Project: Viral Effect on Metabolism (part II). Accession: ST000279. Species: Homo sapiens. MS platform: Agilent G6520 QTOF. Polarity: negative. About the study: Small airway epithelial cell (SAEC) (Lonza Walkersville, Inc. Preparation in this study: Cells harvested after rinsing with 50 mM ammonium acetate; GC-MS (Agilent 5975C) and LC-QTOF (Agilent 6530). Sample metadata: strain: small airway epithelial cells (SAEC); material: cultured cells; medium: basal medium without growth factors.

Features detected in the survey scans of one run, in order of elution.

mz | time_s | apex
592.332 | 1054 | 1.4e3
389.267 | 1054 | 1.4e3
499.288 | 1054 | 1.2e3
516.306 | 1054 | 1.2e3
415.280 | 1055 | 1.9e3
263.106 | 1055 | 1.3e3
460.308 | 1056 | 1.9e3
515.292 | 1056 | 1.3e3
478.311 | 1056 | 1.3e3
339.035 | 1056 | 1.2e3
414.251 | 1058 | 2.1e3
431.275 | 1058 | 1.7e3
517.287 | 1059 | 1.3e3
210.973 | 1059 | 1.2e3
225.075 | 1060 | 1.3e3
420.266 | 1061 | 1.4e3
436.283 | 1062 | 2.0e3
404.233 | 1062 | 1.9e3
392.242 | 1062 | 1.6e3
592.332 | 1063 | 1.4e3
235.181 | 1063 | 1.3e3
287.048 | 1065 | 1.2e3
511.291 | 1066 | 1.7e3
490.302 | 1066 | 1.7e3
471.268 | 1066 | 1.2e3
195.036 | 1067 | 1.5e3
321.201 | 1068 | 1.5e3
537.336 | 1068 | 1.3e3
270.939 | 1068 | 1.2e3
291.102 | 1069 | 2.3e3
345.012 | 1069 | 1.4e3
637.348 | 1069 | 1.2e3
457.286 | 1070 | 1.3e3
274.054 | 1070 | 1.2e3
635.362 | 1071 | 1.7e3
491.289 | 1071 | 1.2e3
230.991 | 1072 | 1.3e3
419.273 | 1074 | 2.2e3
780.026 | 1076 | 1.5e3
180.995 | 1076 | 1.4e3
176.932 | 1076 | 1.4e3
457.292 | 1076 | 1.3e3
138.941 | 1077 | 2.2e3
430.249 | 1078 | 1.6e3
431.272 | 1079 | 1.4e3
130.996 | 1080 | 1.5e3
436.283 | 1081 | 1.8e3
254.023 | 1081 | 1.6e3
263.038 | 1082 | 1.4e3
537.330 | 1083 | 1.3e3
225.072 | 1084 | 1.2e3
214.915 | 1084 | 1.2e3
462.283 | 1085 | 1.6e3
234.923 | 1085 | 1.4e3
377.190 | 1085 | 1.2e3
423.321 | 1086 | 1.7e3
490.303 | 1086 | 1.6e3
420.262 | 1087 | 1.6e3
431.279 | 1087 | 1.4e3
230.993 | 1087 | 1.4e3
287.224 | 1088 | 2.2e3
330.996 | 1088 | 1.6e3
180.996 | 1088 | 1.4e3
259.226 | 1088 | 1.4e3
446.267 | 1088 | 1.4e3
448.274 | 1090 | 2.4e3
263.043 | 1090 | 1.5e3
273.243 | 1090 | 1.4e3
263.105 | 1090 | 1.4e3
583.352 | 1092 | 2.4e3
220.067 | 1092 | 2.2e3
186.982 | 1092 | 1.7e3
511.296 | 1092 | 1.7e3
195.038 | 1092 | 1.3e3
206.969 | 1092 | 1.2e3
255.025 | 1092 | 1.2e3
565.323 | 1093 | 1.8e3
478.319 | 1094 | 1.8e3
406.252 | 1094 | 1.3e3
397.150 | 1094 | 1.2e3
262.076 | 1095 | 1.7e3
514.299 | 1095 | 1.6e3
492.320 | 1095 | 1.2e3
474.282 | 1096 | 1.7e3
515.286 | 1096 | 1.3e3
457.290 | 1096 | 1.3e3
325.021 | 1098 | 2.2e3
297.201 | 1098 | 2.2e3
303.218 | 1098 | 1.6e3
592.331 | 1098 | 1.5e3
130.995 | 1098 | 1.4e3
429.263 | 1098 | 1.2e3
488.293 | 1098 | 1.2e3
650.418 | 1098 | 1.2e3
462.284 | 1099 | 1.4e3
310.903 | 1099 | 1.4e3
287.046 | 1099 | 1.2e3
254.025 | 1100 | 1.8e3
492.328 | 1100 | 1.5e3
180.993 | 1101 | 1.5e3
